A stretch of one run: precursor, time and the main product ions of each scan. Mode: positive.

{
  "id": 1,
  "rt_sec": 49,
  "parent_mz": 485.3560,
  "mz": [102.059,180.977,184.034,184.170,237.016,302.202,340.961,369.071,370.988,382.969,383.983,439.273,441.041,485.355],
  "I": [64,80,46,278,71,60,53,44,74,51,72,85,67,1000]
}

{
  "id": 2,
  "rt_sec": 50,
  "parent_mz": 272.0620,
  "mz": [166.086,180.058,180.072,183.020,191.034,193.967,209.035,212.095,213.088,229.028,230.031,231.040,234.028,234.998],
  "I": [222,331,363,604,1000,300,238,349,424,794,251,259,332,236]
}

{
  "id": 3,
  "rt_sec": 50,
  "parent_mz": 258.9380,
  "mz": [120.025,141.059,177.973,196.051,200.096,202.030,207.077,219.992,224.059,224.083,240.037,241.079,242.066,242.085],
  "I": [456,518,735,716,665,562,593,409,417,799,479,582,610,1000]
}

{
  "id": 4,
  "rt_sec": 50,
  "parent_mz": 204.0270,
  "mz": [87.002,87.042,135.023,146.092,147.974,161.172,164.080,166.978,169.007,176.067,177.128,186.084,188.059,190.033],
  "I": [420,753,958,1000,479,479,522,408,487,470,697,453,977,588]
}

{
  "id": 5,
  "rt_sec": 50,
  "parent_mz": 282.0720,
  "mz": [136.061,137.067,146.036,152.055,158.956,194.969,197.039,238.066,239.048,240.986,241.075,243.014,243.047,268.121],
  "I": [1000,92,86,88,74,90,186,203,327,73,224,173,101,72]
}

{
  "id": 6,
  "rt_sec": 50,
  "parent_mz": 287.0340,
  "mz": [161.047,171.068,197.036,199.067,215.061,222.044,224.074,241.082,242.081,243.043,243.088,243.102,249.066,268.079],
  "I": [301,866,429,319,1000,557,277,645,282,354,828,426,961,487]
}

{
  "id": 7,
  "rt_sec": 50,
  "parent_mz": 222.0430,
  "mz": [97.969,136.055,139.036,142.906,155.029,167.997,181.009,181.995,183.024,183.935,184.028,201.036,204.085,204.097],
  "I": [69,71,336,45,78,53,126,49,1000,127,140,79,102,46]
}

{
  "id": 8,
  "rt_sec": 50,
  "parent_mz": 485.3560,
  "mz": [103.086,128.115,184.169,246.951,262.994,330.986,370.030,385.799,388.163,425.009,439.003,442.072,468.034,485.354],
  "I": [217,180,191,97,100,137,257,114,600,554,146,120,126,1000]
}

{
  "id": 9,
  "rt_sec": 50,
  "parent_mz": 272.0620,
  "mz": [167.031,180.064,183.023,184.026,191.032,193.963,201.027,202.029,211.018,212.088,228.081,229.022,231.011,234.989],
  "I": [281,457,790,204,1000,223,281,271,385,236,451,356,259,220]
}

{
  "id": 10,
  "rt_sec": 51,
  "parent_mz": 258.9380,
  "mz": [129.073,156.037,156.989,169.062,177.972,181.051,197.037,197.093,212.990,218.995,219.014,224.091,241.076,242.082],
  "I": [141,157,179,169,473,207,145,149,215,1000,375,421,295,738]
}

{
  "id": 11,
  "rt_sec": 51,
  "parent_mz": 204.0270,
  "mz": [84.956,141.045,147.020,162.037,164.029,165.019,167.024,169.044,178.075,185.034,185.049,187.063,188.056,196.990],
  "I": [690,505,419,426,738,644,539,1000,390,526,558,411,511,773]
}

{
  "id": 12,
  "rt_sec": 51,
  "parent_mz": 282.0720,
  "mz": [136.062,137.062,183.026,194.972,197.010,197.038,223.053,225.027,238.066,239.050,241.076,243.044,266.064,268.075],
  "I": [1000,134,94,96,80,231,86,77,421,480,104,329,122,150]
}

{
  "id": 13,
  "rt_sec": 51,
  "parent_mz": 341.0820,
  "mz": [183.022,211.020,229.024,233.074,249.070,250.073,257.024,277.064,278.070,279.083,295.075,296.079,323.072,341.082],
  "I": [38,51,32,93,686,83,42,203,34,50,1000,168,168,804]
}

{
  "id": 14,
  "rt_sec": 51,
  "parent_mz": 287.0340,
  "mz": [153.048,155.027,167.032,173.025,197.038,198.043,205.080,215.059,243.046,243.093,248.962,249.070,268.077,268.980],
  "I": [101,75,83,129,337,101,135,112,254,119,130,1000,323,132]
}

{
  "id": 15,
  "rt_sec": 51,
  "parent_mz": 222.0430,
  "mz": [97.968,139.031,139.040,140.964,142.994,155.028,168.001,176.123,181.992,183.023,183.935,184.022,185.030,204.087],
  "I": [77,123,106,45,44,107,63,45,76,1000,33,73,54,98]
}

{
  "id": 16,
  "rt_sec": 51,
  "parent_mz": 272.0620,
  "mz": [95.077,155.026,158.035,167.030,180.065,183.024,191.029,191.190,211.053,228.081,229.083,234.996,243.053,256.073],
  "I": [131,226,153,357,227,412,355,129,139,1000,161,191,125,258]
}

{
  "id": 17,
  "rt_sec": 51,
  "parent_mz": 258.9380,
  "mz": [123.043,152.963,159.064,177.975,184.024,197.014,198.973,217.831,219.000,220.998,222.072,224.092,241.072,242.080],
  "I": [326,291,247,613,518,227,237,427,507,352,250,328,460,1000]
}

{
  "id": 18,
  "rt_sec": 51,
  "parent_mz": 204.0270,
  "mz": [67.054,95.051,117.016,123.046,140.020,146.090,165.011,166.019,166.980,170.040,172.070,184.993,185.043,186.074],
  "I": [366,516,543,1000,414,514,868,527,752,992,506,538,562,845]
}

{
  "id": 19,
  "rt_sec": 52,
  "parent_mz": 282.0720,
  "mz": [136.062,137.062,197.040,221.038,222.070,225.034,238.062,239.049,240.088,243.005,243.044,250.064,267.040,268.072],
  "I": [1000,101,218,112,295,91,229,477,80,90,179,82,74,295]
}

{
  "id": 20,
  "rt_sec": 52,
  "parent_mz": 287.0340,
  "mz": [127.979,146.045,156.026,197.041,205.082,222.068,240.076,243.049,248.960,249.069,249.214,250.069,268.075,269.078],
  "I": [30,41,36,76,100,270,82,95,107,1000,36,244,547,126]
}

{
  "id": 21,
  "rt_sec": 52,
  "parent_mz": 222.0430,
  "mz": [139.033,140.961,154.025,155.032,165.013,167.999,181.004,181.044,181.990,182.974,183.023,184.027,201.035,204.087],
  "I": [183,104,31,57,33,54,58,32,43,42,1000,44,77,133]
}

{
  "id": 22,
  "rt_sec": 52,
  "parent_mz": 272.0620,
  "mz": [167.030,183.021,190.185,191.035,192.960,193.965,197.038,211.054,212.019,212.091,228.082,230.022,235.002,235.043],
  "I": [194,494,349,621,137,429,143,122,141,215,1000,151,117,200]
}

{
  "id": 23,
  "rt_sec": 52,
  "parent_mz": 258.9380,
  "mz": [113.952,177.972,179.001,179.947,195.986,197.042,212.983,220.004,222.074,225.035,229.022,240.082,241.084,242.086],
  "I": [377,942,666,451,446,443,357,406,539,357,406,349,397,1000]
}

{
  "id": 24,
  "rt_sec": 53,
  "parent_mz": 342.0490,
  "mz": [183.023,211.017,229.030,233.075,249.070,250.073,257.023,277.065,278.070,279.081,295.076,296.079,323.070,324.075],
  "I": [53,39,43,157,766,143,44,250,43,59,1000,192,155,39]
}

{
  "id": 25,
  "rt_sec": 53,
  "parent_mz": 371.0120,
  "mz": [194.972,211.976,212.983,278.023,279.031,289.016,306.017,307.024,317.010,324.030,325.031,329.084,335.018,352.025],
  "I": [408,336,473,398,444,729,439,701,401,1000,456,300,358,349]
}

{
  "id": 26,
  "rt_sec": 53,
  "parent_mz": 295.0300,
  "mz": [155.029,166.979,183.024,194.974,205.081,208.007,211.016,212.985,233.077,249.070,250.070,251.080,254.009,277.062],
  "I": [43,85,62,70,114,48,46,50,168,1000,214,37,120,188]
}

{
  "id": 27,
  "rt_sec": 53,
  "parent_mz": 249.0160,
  "mz": [139.034,153.049,155.027,159.059,166.979,167.027,181.041,183.021,184.989,205.081,208.000,208.012,211.018,231.088],
  "I": [203,139,306,176,824,232,199,154,295,1000,369,279,773,201]
}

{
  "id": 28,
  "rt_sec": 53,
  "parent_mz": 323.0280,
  "mz": [183.023,185.063,211.019,229.026,233.075,249.070,250.070,257.027,277.065,278.070,279.026,279.089,295.076,305.055],
  "I": [76,104,98,75,181,431,103,134,1000,203,113,87,196,92]
}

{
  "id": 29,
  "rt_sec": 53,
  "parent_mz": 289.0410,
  "mz": [156.034,176.008,176.997,201.939,202.952,205.071,205.080,243.042,249.071,250.014,250.074,251.048,252.026,270.075],
  "I": [26,26,62,31,27,49,147,29,1000,44,235,32,85,34]
}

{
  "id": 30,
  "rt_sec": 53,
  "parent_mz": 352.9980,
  "mz": [194.974,222.073,249.071,269.017,288.003,289.016,291.037,307.032,312.057,314.018,317.012,335.113,336.113,341.080],
  "I": [604,647,347,373,312,774,490,471,312,339,377,1000,394,442]
}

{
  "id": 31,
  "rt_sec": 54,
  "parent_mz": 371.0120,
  "mz": [193.971,194.973,195.982,211.976,212.986,278.024,289.014,307.026,317.010,324.028,325.031,335.018,352.020,353.031],
  "I": [379,675,636,420,593,606,696,873,728,1000,528,394,494,858]
}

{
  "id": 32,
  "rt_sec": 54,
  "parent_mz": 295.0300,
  "mz": [155.027,166.978,183.022,194.973,205.081,208.003,212.983,233.077,249.070,250.071,251.075,254.010,277.039,277.063],
  "I": [53,26,52,32,80,50,62,88,1000,138,46,52,30,177]
}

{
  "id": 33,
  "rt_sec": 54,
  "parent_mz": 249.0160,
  "mz": [123.044,153.037,153.053,155.028,166.978,167.030,179.062,205.082,208.005,209.003,209.036,211.018,231.083,235.039],
  "I": [195,168,161,336,1000,451,149,464,475,183,296,979,151,162]
}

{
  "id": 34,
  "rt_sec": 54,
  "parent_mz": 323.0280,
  "mz": [166.055,167.048,185.059,211.016,229.032,233.072,249.068,257.025,261.075,277.063,278.066,279.077,295.081,305.058],
  "I": [184,221,128,177,120,183,562,204,132,1000,235,146,133,151]
}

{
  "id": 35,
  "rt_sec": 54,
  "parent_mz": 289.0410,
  "mz": [155.032,197.039,205.074,243.039,247.060,248.023,248.963,249.071,250.013,250.067,250.085,251.041,252.025,273.060],
  "I": [39,49,70,68,32,43,52,1000,70,80,37,39,53,32]
}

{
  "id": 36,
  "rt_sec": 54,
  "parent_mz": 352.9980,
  "mz": [166.976,194.975,195.977,211.980,212.982,220.118,222.069,289.014,295.076,317.010,317.106,335.117,336.124,341.073],
  "I": [380,681,253,256,497,281,425,376,326,455,335,902,247,1000]
}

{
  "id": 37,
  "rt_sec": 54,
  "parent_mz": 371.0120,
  "mz": [166.980,194.975,195.978,212.982,278.022,289.004,289.020,306.023,307.026,324.028,325.035,329.081,352.026,353.029],
  "I": [335,335,278,356,421,278,312,333,437,1000,495,356,349,438]
}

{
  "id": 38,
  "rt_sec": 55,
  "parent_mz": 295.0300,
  "mz": [155.027,166.981,183.017,194.973,205.080,211.018,233.075,234.082,249.070,250.071,251.071,252.035,254.010,277.063],
  "I": [37,66,36,51,68,69,76,35,1000,274,52,35,39,146]
}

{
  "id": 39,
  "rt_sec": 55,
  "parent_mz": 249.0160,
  "mz": [123.044,136.991,139.036,155.029,159.065,166.979,167.033,181.034,183.020,205.080,208.004,209.007,211.017,221.055],
  "I": [254,235,383,303,293,793,345,221,328,831,642,217,1000,185]
}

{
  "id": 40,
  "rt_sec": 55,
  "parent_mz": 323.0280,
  "mz": [183.024,185.180,211.018,233.074,239.007,249.070,261.069,277.067,278.023,278.068,279.011,279.036,295.077,305.052],
  "I": [215,122,232,310,125,766,151,1000,115,152,143,163,203,189]
}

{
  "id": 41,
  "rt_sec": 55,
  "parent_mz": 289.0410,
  "mz": [155.029,197.040,201.968,205.072,205.080,211.015,225.072,242.075,243.042,248.956,249.070,250.024,250.073,252.032],
  "I": [56,64,59,49,80,60,71,85,128,89,1000,54,191,130]
}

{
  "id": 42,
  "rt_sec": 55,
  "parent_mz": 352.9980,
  "mz": [166.984,194.971,222.068,250.069,289.019,289.110,313.002,313.026,317.010,317.104,318.120,335.117,336.114,341.080],
  "I": [246,264,360,327,259,215,278,254,368,330,208,1000,271,260]
}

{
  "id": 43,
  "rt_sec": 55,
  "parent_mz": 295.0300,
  "mz": [155.026,183.023,205.078,208.002,210.989,211.017,212.986,233.073,249.069,250.072,251.070,253.063,254.009,277.064],
  "I": [51,52,80,38,49,42,85,97,1000,200,42,40,79,159]
}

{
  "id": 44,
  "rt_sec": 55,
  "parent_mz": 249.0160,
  "mz": [138.982,139.033,155.029,159.065,165.015,166.977,167.030,183.027,188.906,205.071,205.083,208.007,209.040,211.020],
  "I": [224,176,320,191,212,742,369,192,203,176,467,402,185,1000]
}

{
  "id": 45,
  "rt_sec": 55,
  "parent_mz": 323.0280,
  "mz": [167.052,183.023,185.059,211.016,233.074,249.067,257.024,261.034,277.066,278.067,279.027,279.083,295.076,305.062],
  "I": [252,241,267,229,243,511,237,216,1000,276,254,202,374,333]
}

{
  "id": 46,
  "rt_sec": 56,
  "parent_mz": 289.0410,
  "mz": [95.051,166.984,197.034,202.953,205.081,211.016,243.040,243.054,249.067,249.080,250.069,252.025,271.083,274.074],
  "I": [74,65,77,62,94,65,107,89,1000,303,189,126,100,82]
}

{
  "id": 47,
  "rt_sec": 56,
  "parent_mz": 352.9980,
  "mz": [167.970,168.994,266.074,268.001,268.073,289.016,289.103,307.025,310.090,312.066,317.006,317.107,335.118,341.078],
  "I": [265,248,299,234,263,463,261,284,263,447,566,271,1000,369]
}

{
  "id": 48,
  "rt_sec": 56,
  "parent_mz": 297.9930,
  "mz": [123.045,140.963,166.978,168.992,194.974,209.042,211.979,212.982,214.999,230.993,240.981,252.032,257.994,258.989],
  "I": [89,103,245,166,424,96,108,794,464,87,160,141,109,1000]
}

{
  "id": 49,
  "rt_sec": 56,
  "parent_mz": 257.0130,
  "mz": [123.043,151.004,174.034,178.066,195.072,197.009,213.082,224.019,231.090,239.060,240.057,240.068,240.082,241.076],
  "I": [147,119,184,89,882,126,464,193,93,1000,125,93,149,85]
}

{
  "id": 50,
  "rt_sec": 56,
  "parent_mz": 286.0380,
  "mz": [156.021,158.035,206.073,221.042,222.071,223.073,239.053,240.051,240.076,241.084,249.068,250.064,268.076,269.081],
  "I": [68,75,77,94,688,81,579,81,375,89,119,302,1000,241]
}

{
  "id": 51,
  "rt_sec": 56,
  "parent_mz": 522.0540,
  "mz": [219.947,251.952,276.050,348.983,398.986,411.058,411.077,429.084,436.266,457.069,468.017,475.090,476.084,477.123],
  "I": [273,420,281,336,302,306,325,393,307,861,875,850,1000,419]
}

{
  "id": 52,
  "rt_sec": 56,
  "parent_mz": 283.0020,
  "mz": [136.062,195.071,196.073,197.038,213.081,222.070,238.068,239.059,240.059,240.077,250.067,257.071,266.058,268.076],
  "I": [145,825,78,43,128,119,29,1000,87,121,45,164,38,205]
}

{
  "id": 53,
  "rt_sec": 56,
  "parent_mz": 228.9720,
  "mz": [98.018,128.030,141.999,146.040,164.030,164.049,169.009,174.026,187.015,188.045,195.067,212.052,213.080,214.082],
  "I": [50,40,22,317,25,45,21,25,48,24,215,25,1000,56]
}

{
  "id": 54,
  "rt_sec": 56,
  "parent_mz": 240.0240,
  "mz": [130.046,139.036,155.028,156.025,174.034,183.025,195.058,196.054,198.069,200.012,201.031,202.033,222.071,225.034],
  "I": [96,120,359,521,341,110,93,125,234,205,205,254,1000,174]
}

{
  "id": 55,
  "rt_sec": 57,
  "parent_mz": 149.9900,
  "mz": [94.068,95.072,106.062,108.043,110.030,111.965,117.000,122.059,123.062,134.040,134.069,135.024,135.033,136.016],
  "I": [905,82,301,94,105,238,195,1000,344,109,129,266,682,101]
}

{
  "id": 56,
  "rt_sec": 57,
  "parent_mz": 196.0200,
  "mz": [72.986,106.992,112.041,116.976,129.011,139.980,155.027,155.977,157.006,157.990,158.003,173.041,178.069,179.073],
  "I": [126,169,85,390,87,217,1000,102,112,137,159,297,312,115]
}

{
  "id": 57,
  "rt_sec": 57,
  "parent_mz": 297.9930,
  "mz": [166.982,172.021,182.978,194.972,195.067,196.981,212.983,214.027,215.001,239.057,240.983,252.028,258.988,283.045],
  "I": [215,126,169,235,297,128,1000,161,319,574,161,376,768,729]
}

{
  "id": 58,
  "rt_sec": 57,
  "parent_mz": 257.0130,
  "mz": [130.043,138.050,168.060,174.033,175.037,177.060,195.070,212.048,213.082,214.083,231.090,239.060,240.079,241.077],
  "I": [75,84,71,209,51,199,336,74,1000,133,96,423,109,76]
}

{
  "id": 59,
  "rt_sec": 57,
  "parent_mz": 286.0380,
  "mz": [141.995,156.023,157.990,177.061,184.004,195.073,197.078,200.011,202.029,202.987,239.050,240.081,241.069,268.076],
  "I": [1000,811,516,639,499,379,480,494,935,494,871,712,906,880]
}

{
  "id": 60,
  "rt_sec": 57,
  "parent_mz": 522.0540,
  "mz": [239.060,272.022,283.048,284.054,311.956,316.969,348.961,413.049,429.081,438.038,468.015,469.016,475.081,476.219],
  "I": [259,389,1000,172,156,220,159,233,198,136,163,220,162,240]
}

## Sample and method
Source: Lecanicillium psalliotae
Acquired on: Xevo TQ MS
Medium: oats
Strain: H35
Project: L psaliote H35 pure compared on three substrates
